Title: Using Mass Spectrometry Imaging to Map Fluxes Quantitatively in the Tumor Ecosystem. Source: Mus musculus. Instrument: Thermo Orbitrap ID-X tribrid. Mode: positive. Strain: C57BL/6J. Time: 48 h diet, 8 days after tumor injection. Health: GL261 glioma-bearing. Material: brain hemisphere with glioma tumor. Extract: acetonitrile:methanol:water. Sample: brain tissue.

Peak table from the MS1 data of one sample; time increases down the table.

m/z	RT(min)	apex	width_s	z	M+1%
89.060	10.69	6.0e3	14	-	-
123.040	10.69	4.8e3	25	-	-
93.045	10.69	4.6e3	21	-	-
78.009	10.69	3.2e3	103	-	-
332.926	10.69	2.7e3	27	-	-
137.060	10.72	1.5e4	10	-	-
115.087	10.72	9.9e3	14	-	-
592.825	10.72	3.4e3	64	-	-
618.790	10.72	2.9e3	80	-	-
114.091	10.75	9.1e3	25	-	-
126.066	10.75	3.4e3	58	-	-
112.076	10.75	3.2e3	91	-	-
154.086	10.79	9.1e3	10	-	-
91.054	10.79	6.4e3	17	-	-
237.937	10.79	5.2e3	23	-	-
132.065	10.79	3.5e3	152	-	-
150.055	10.79	3.4e3	41	-	-
103.075	10.82	7.2e3	29	-	-
188.070	10.82	6.3e3	16	-	-
86.060	10.82	4.8e3	19	-	-
90.091	10.85	1.6e4	97	-	-
130.159	10.85	1.6e4	17	-	-
166.086	10.85	8.0e3	12	-	-
100.076	10.85	6.9e3	14	-	-
89.060	10.85	6.1e3	14	-	-
88.076	10.85	5.7e3	27	-	-
72.081	10.85	5.3e3	10	-	-
113.071	10.85	4.4e3	35	-	-
273.917	10.85	3.6e3	21	-	-
159.061	10.85	3.2e3	84	-	-
106.053	10.85	2.9e3	76	-	-
133.063	10.85	2.7e3	41	-	-
138.091	10.88	2.2e4	206	1	12
80.049	10.88	1.5e4	27	-	-
121.086	10.88	1.2e4	39	-	-
83.060	10.88	8.4e3	35	-	-
141.051	10.88	6.7e3	52	-	-
113.107	10.88	5.4e3	64	-	-
566.846	10.88	4.6e3	111	-	-
84.044	10.88	3.4e3	29	-	-
238.935	10.88	3.0e3	35	-	-
188.070	10.92	8.0e3	25	-	-
152.082	10.92	4.0e3	39	-	-
222.149	10.92	3.5e3	156	-	-
138.063	10.92	3.2e3	17	-	-
74.060	10.92	3.1e3	136	-	-
152.071	10.95	3.4e4	35	1	9
139.123	10.95	7.1e3	49	-	-
103.075	10.95	6.7e3	35	-	-
128.071	10.95	4.8e3	51	-	-
170.117	10.95	4.6e3	17	-	-
79.042	10.98	5.5e4	29	-	-
154.086	10.98	1.7e4	31	-	-
87.044	10.98	9.7e3	37	-	-
95.060	10.98	7.3e3	49	-	-
110.071	10.98	5.3e3	14	-	-
111.092	10.98	5.0e3	19	-	-
99.055	10.98	4.4e3	27	-	-
157.028	10.98	4.3e3	29	-	-
118.065	10.98	4.1e3	43	-	-
137.060	11.01	5.0e4	31	-	-
145.134	11.01	1.1e4	17	-	-
323.077	11.01	7.3e3	16	-	-
93.045	11.01	6.1e3	14	-	-
675.005	11.01	5.9e3	18	-	-
116.143	11.01	5.5e3	18	-	-
150.055	11.01	5.4e3	14	-	-
199.180	11.01	4.4e3	14	-	-
104.107	11.01	4.1e3	16	-	-
129.102	11.01	3.3e3	19	-	-
84.081	11.05	3.4e4	16	-	-
91.054	11.05	1.7e4	33	-	-
104.037	11.05	1.0e4	14	-	-
522.987	11.05	6.2e3	18	-	-
123.080	11.05	5.3e3	31	-	-
696.987	11.05	4.0e3	19	-	-
191.103	11.05	3.6e3	14	-	-
130.086	11.08	5.9e4	16	-	-
130.085	11.08	1.3e4	12	-	-
521.023	11.08	9.9e3	16	-	-
137.058	11.08	8.3e3	23	-	-
84.080	11.08	7.7e3	12	-	-
698.950	11.08	4.3e3	16	-	-
189.123	11.08	3.4e3	51	-	-
367.041	11.08	3.0e3	12	-	-
144.065	11.08	2.8e3	14	-	-
718.968	11.08	2.7e3	10	-	-
499.041	11.11	1.7e4	18	-	-
112.051	11.11	1.0e4	14	-	-
345.059	11.11	8.2e3	14	-	-
150.055	11.11	5.8e3	16	-	-
544.969	11.11	4.5e3	16	-	-
543.005	11.11	4.3e3	16	-	-
720.933	11.11	4.1e3	14	-	-
405.025	11.11	3.4e3	12	-	-
575.828	11.11	2.7e3	45	-	-
147.111	11.14	2.0e4	10	-	-
130.109	11.14	9.2e3	19	-	-
100.076	11.14	7.9e3	43	-	-
114.091	11.14	7.4e3	8	-	-
93.040	11.14	7.0e3	14	-	-
236.934	11.14	5.7e3	35	-	-
157.028	11.14	5.5e3	19	-	-
72.081	11.14	4.9e3	23	-	-
138.063	11.14	4.1e3	18	-	-
152.057	11.14	3.9e3	27	-	-
124.087	11.14	3.1e3	107	-	-
132.056	11.14	3.1e3	60	-	-
75.100	11.14	2.7e3	103	-	-
81.045	11.17	5.2e4	16	-	-
190.107	11.17	8.6e3	29	-	-
145.986	11.17	7.3e3	19	-	-
202.924	11.17	5.4e3	53	-	-
156.077	11.17	5.1e3	45	-	-
105.954	11.17	5.0e3	93	-	-
80.049	11.21	1.5e4	25	-	-
103.956	11.21	9.2e3	27	-	-
83.060	11.21	8.6e3	16	-	-
139.123	11.21	6.7e3	16	-	-
93.045	11.21	6.1e3	25	-	-
139.018	11.21	4.5e3	14	-	-
124.039	11.21	3.5e3	126	-	-
148.060	11.21	3.1e3	23	-	-
127.086	11.21	2.8e3	51	-	-
111.080	11.21	2.7e3	19	-	-
74.096	11.24	6.4e4	54	-	-
158.154	11.24	8.0e3	60	-	-
116.071	11.24	6.6e3	27	-	-
162.009	11.24	6.3e3	60	-	-
110.071	11.24	4.9e3	12	-	-
97.076	11.24	3.6e3	21	-	-
200.128	11.24	3.0e3	88	-	-
198.149	11.24	2.7e3	80	-	-
178.975	11.27	1.3e4	18	-	-
115.087	11.27	1.2e4	43	-	-
114.091	11.27	8.4e3	12	-	-
191.091	11.27	4.5e3	128	-	-
213.073	11.27	4.3e3	119	-	-
159.113	11.27	3.7e3	58	-	-
104.107	11.27	3.5e3	29	-	-
130.159	11.31	1.5e4	31	-	-
105.045	11.31	1.2e4	16	-	-
131.118	11.31	8.4e3	21	-	-
89.060	11.31	6.0e3	29	-	-
99.055	11.31	4.7e3	33	-	-
434.871	11.31	2.8e3	92	-	-
175.118	11.34	7.3e4	8	1	16
476.840	11.34	5.9e3	80	-	-
123.040	11.34	5.6e3	49	-	-
139.123	11.34	5.5e3	8	-	-
86.060	11.37	5.0e3	33	-	-
203.183	11.37	3.3e3	171	-	-
128.082	11.37	3.1e3	23	-	-
81.045	11.40	4.5e4	45	-	-
175.116	11.40	2.1e4	8	-	-
131.118	11.40	6.9e3	12	-	-
88.076	11.40	6.1e3	23	-	-
144.979	11.40	5.5e3	19	-	-
144.980	11.43	3.3e4	29	-	-
173.477	11.43	1.2e4	10	-	-
83.060	11.43	7.0e3	14	-	-
236.934	11.43	5.1e3	12	-	-
191.091	11.43	5.0e3	12	-	-
116.143	11.43	4.8e3	25	-	-
279.960	11.43	4.5e3	41	-	-
116.002	11.43	4.1e3	27	-	-
113.071	11.43	3.6e3	37	-	-
155.070	11.43	3.5e3	175	-	-
87.044	11.47	9.6e3	37	-	-
103.956	11.47	8.0e3	10	-	-
145.985	11.47	6.4e3	8	-	-
202.228	11.47	4.6e3	25	-	-
176.116	11.47	3.0e3	12	-	-
84.044	11.50	3.3e3	21	-	-
158.081	11.50	2.7e3	20	-	-
212.092	11.53	4.7e4	53	-	-
190.107	11.53	1.0e4	19	-	-
116.071	11.53	8.2e3	22	-	-
139.123	11.53	7.1e3	14	-	-
89.060	11.53	6.2e3	20	-	-
132.102	11.53	5.5e3	19	-	-
158.092	11.53	5.0e3	18	-	-
130.098	11.53	2.9e3	14	-	-
79.042	11.56	4.5e4	31	-	-
112.051	11.56	1.1e4	10	-	-
396.887	11.56	9.2e3	222	-	-
105.045	11.56	7.8e3	14	-	-
189.135	11.56	7.6e3	14	-	-
114.091	11.56	7.0e3	10	-	-
103.075	11.56	6.5e3	14	-	-
127.050	11.56	3.4e3	6	-	-
145.134	11.60	1.1e4	37	-	-
162.009	11.60	8.2e3	16	-	-
141.051	11.60	7.7e3	53	-	-
160.076	11.60	5.6e3	8	-	-
184.073	11.60	5.0e3	18	-	-
202.228	11.60	4.9e3	8	-	-
114.055	11.60	3.0e3	130	-	-
104.037	11.63	9.8e3	25	-	-
273.955	11.63	6.1e3	111	-	-
131.118	11.63	5.8e3	8	-	-
86.060	11.63	4.9e3	20	-	-
412.864	11.63	4.5e3	201	-	-
88.076	11.66	5.7e3	24	-	-
354.908	11.66	5.6e3	88	-	-
154.086	11.66	5.1e3	22	-	-
123.040	11.66	4.4e3	10	-	-
148.060	11.66	3.7e3	39	-	-
74.060	11.66	3.0e3	47	-	-
212.092	11.70	5.0e4	26	-	-
352.928	11.70	3.4e4	63	-	-
115.087	11.70	8.4e3	18	-	-
236.934	11.70	6.8e3	29	-	-
374.910	11.70	5.2e3	57	-	-
104.107	11.70	5.0e3	10	-	-
113.107	11.70	4.5e3	8	-	-
90.055	11.70	3.8e3	20	-	-
178.975	11.73	1.3e4	35	-	-
162.009	11.73	7.7e3	8	-	-
91.054	11.73	5.0e3	22	-	-
132.102	11.73	4.9e3	8	-	-
123.080	11.73	4.2e3	16	-	-
176.964	11.73	3.5e3	20	-	-
374.895	11.73	3.1e3	98	-	-
204.089	11.73	2.9e3	24	-	-
145.134	11.76	1.2e4	14	-	-
121.086	11.76	1.1e4	25	-	-
123.100	11.76	7.2e3	45	-	-
202.228	11.76	5.9e3	10	-	-
116.143	11.76	5.2e3	8	-	-
116.002	11.76	4.6e3	24	-	-
84.044	11.76	3.2e3	8	-	-
158.958	11.79	1.6e4	10	-	-
114.091	11.79	8.4e3	10	-	-
158.154	11.79	8.2e3	72	-	-
131.118	11.79	5.7e3	10	-	-
97.991	11.79	4.5e3	35	-	-
164.007	11.79	4.1e3	27	-	-
101.071	11.79	3.6e3	27	-	-
147.984	11.79	3.4e3	37	-	-
113.071	11.79	3.4e3	26	-	-
258.920	11.83	1.5e4	226	-	-
162.009	11.83	9.8e3	10	-	-
103.956	11.83	8.9e3	25	-	-
145.985	11.83	7.7e3	18	-	-
634.794	11.83	7.5e3	204	-	-
83.060	11.83	7.3e3	22	-	-
132.102	11.83	6.9e3	37	-	-
100.076	11.83	6.0e3	14	-	-
123.040	11.83	5.2e3	12	-	-
199.180	11.83	5.1e3	68	-	-
125.071	11.83	4.8e3	41	-	-
93.045	11.83	4.4e3	18	-	-
147.113	11.83	4.1e3	24	-	-
471.885	11.83	3.6e3	61	-	-
128.953	11.83	2.8e3	31	-	-
89.060	11.86	6.7e3	14	-	-
113.107	11.86	4.4e3	22	-	-
161.079	11.86	2.7e3	27	-	-
98.984	11.89	3.5e4	92	-	-
105.045	11.89	8.7e3	12	-	-
130.967	11.89	5.7e3	113	-	-
456.854	11.89	2.9e3	111	-	-
80.049	11.92	1.2e4	12	-	-
72.081	11.92	5.9e3	43	-	-
86.060	11.92	5.2e3	12	-	-
96.044	11.92	4.6e3	63	-	-
126.055	11.92	4.4e3	43	-	-
99.055	11.92	4.4e3	16	-	-
105.055	11.92	3.4e3	61	-	-
139.050	11.92	3.3e3	191	-	-
74.096	11.96	6.1e4	41	-	-
112.051	11.96	9.6e3	24	-	-
270.148	11.96	8.6e3	193	-	-
95.060	11.96	4.9e3	12	-	-
139.018	11.96	4.2e3	43	-	-
105.954	11.96	4.1e3	27	-	-
84.044	11.96	3.7e3	29	-	-
151.061	11.96	3.5e3	24	-	-
156.077	11.96	3.0e3	49	-	-
98.060	11.96	2.8e3	55	-	-
160.076	11.99	2.4e4	41	-	-
178.975	11.99	1.4e4	23	-	-
157.028	11.99	5.8e3	29	-	-
79.042	12.02	4.2e4	66	-	-
90.091	12.02	1.3e4	76	-	-
177.975	12.02	9.1e3	12	-	-
139.123	12.02	6.8e3	22	-	-
100.076	12.02	5.9e3	10	-	-
202.924	12.02	4.6e3	10	-	-
118.086	12.02	4.1e3	53	-	-
102.055	12.02	3.7e3	53	-	-
97.076	12.02	3.4e3	20	-	-
145.985	12.06	8.1e3	10	-	-
123.040	12.06	4.5e3	14	-	-
236.934	12.09	7.0e3	12	-	-
147.984	12.09	3.4e3	10	-	-
222.029	12.09	3.4e3	148	-	-
134.012	12.09	3.2e3	22	-	-
416.873	12.12	3.8e4	239	-	-
105.045	12.12	1.0e4	31	-	-
214.927	12.12	6.1e3	24	-	-
123.080	12.12	5.0e3	14	-	-
164.007	12.12	4.4e3	31	-	-
152.057	12.12	3.8e3	8	-	-
250.941	12.12	3.0e3	41	-	-
177.102	12.12	2.8e3	33	-	-
454.829	12.12	2.7e3	61	-	-
103.956	12.15	9.7e3	33	-	-
87.044	12.15	8.7e3	23	-	-
103.075	12.15	5.8e3	10	-	-
202.924	12.15	4.9e3	8	-	-
116.143	12.15	4.8e3	18	-	-
86.060	12.15	4.7e3	10	-	-
99.055	12.15	4.3e3	18	-	-
72.081	12.15	4.1e3	10	-	-
151.096	12.15	3.3e3	20	-	-
83.060	12.19	6.9e3	20	-	-
137.060	12.19	5.2e3	53	-	-
91.054	12.19	4.1e3	20	-	-
498.822	12.19	4.0e3	37	-	-
213.073	12.19	3.8e3	18	-	-
93.045	12.22	4.1e3	37	-	-
74.096	12.25	5.8e4	10	-	-
123.055	12.25	4.2e4	22	-	-
214.927	12.25	5.7e3	43	-	-
113.107	12.25	5.1e3	14	-	-
236.934	12.25	4.7e3	10	-	-
116.002	12.25	4.4e3	21	-	-
95.060	12.25	4.4e3	16	-	-
105.954	12.25	4.1e3	10	-	-
162.009	12.28	1.2e4	21	-	-
97.991	12.28	4.3e3	10	-	-
147.984	12.28	4.0e3	43	-	-
154.086	12.28	2.9e3	12	-	-
190.107	12.32	1.0e4	53	-	-
86.060	12.32	4.5e3	8	-	-
144.980	12.35	2.7e4	8	-	-
121.086	12.35	1.0e4	21	-	-
121.966	12.38	5.8e4	80	-	-
178.975	12.38	1.4e4	8	-	-
235.913	12.38	1.1e4	119	-	-
233.915	12.38	1.1e4	98	-	-
188.070	12.38	6.7e3	27	-	-
132.077	12.38	6.5e3	29	-	-
100.076	12.38	6.4e3	25	-	-
139.123	12.38	6.2e3	14	-	-
93.040	12.38	5.7e3	17	-	-
72.081	12.38	5.6e3	12	-	-
393.920	12.38	5.6e3	76	-	-
111.092	12.38	4.9e3	49	-	-
91.054	12.38	4.5e3	21	-	-
148.060	12.38	3.4e3	23	-	-
149.023	12.38	3.1e3	29	-	-
237.911	12.38	2.8e3	65	-	-
173.478	12.41	1.3e4	31	-	-
191.091	12.41	7.3e3	35	-	-
89.060	12.41	6.3e3	25	-	-
139.018	12.41	5.0e3	8	-	-
114.055	12.41	4.8e3	8	-	-
202.924	12.41	4.7e3	16	-	-
113.071	12.41	4.6e3	25	-	-
147.113	12.41	3.3e3	19	-	-
177.975	12.45	1.1e4	45	-	-
123.100	12.45	6.6e3	31	-	-
95.060	12.45	5.3e3	10	-	-
173.081	12.45	4.8e3	31	-	-
412.873	12.45	4.6e3	156	-	-
116.143	12.45	4.4e3	8	-	-
130.086	12.45	3.7e3	25	-	-
276.930	12.48	2.3e4	230	-	-
112.051	12.48	1.2e4	45	-	-
131.118	12.48	8.6e3	41	-	-
86.096	12.48	4.5e3	27	-	-
418.869	12.48	4.2e3	86	-	-
126.055	12.48	4.2e3	37	-	-
132.965	12.48	3.8e3	62	-	-
355.954	12.48	3.1e3	76	-	-
124.076	12.48	2.8e3	117	-	-
212.092	12.51	6.0e4	29	-	-
376.893	12.51	1.5e4	107	-	-
130.159	12.51	1.3e4	29	-	-
596.809	12.51	1.3e4	210	-	-
114.091	12.51	8.1e3	21	-	-
103.075	12.51	6.5e3	33	-	-
83.060	12.51	6.4e3	21	-	-
236.934	12.51	5.8e3	33	-	-
157.028	12.51	5.8e3	21	-	-
202.924	12.51	5.3e3	12	-	-
276.196	12.51	4.8e3	47	-	-
100.024	12.51	4.2e3	102	-	-
614.807	12.51	3.5e3	45	-	-
110.071	12.51	3.2e3	12	-	-
136.062	12.54	2.7e4	234	1	7
214.091	12.54	2.4e4	51	-	-
190.107	12.54	1.0e4	10	-	-
80.049	12.54	1.0e4	33	-	-
748.827	12.54	8.4e3	117	-	-
132.102	12.54	7.0e3	16	-	-
95.060	12.54	5.8e3	8	-	-
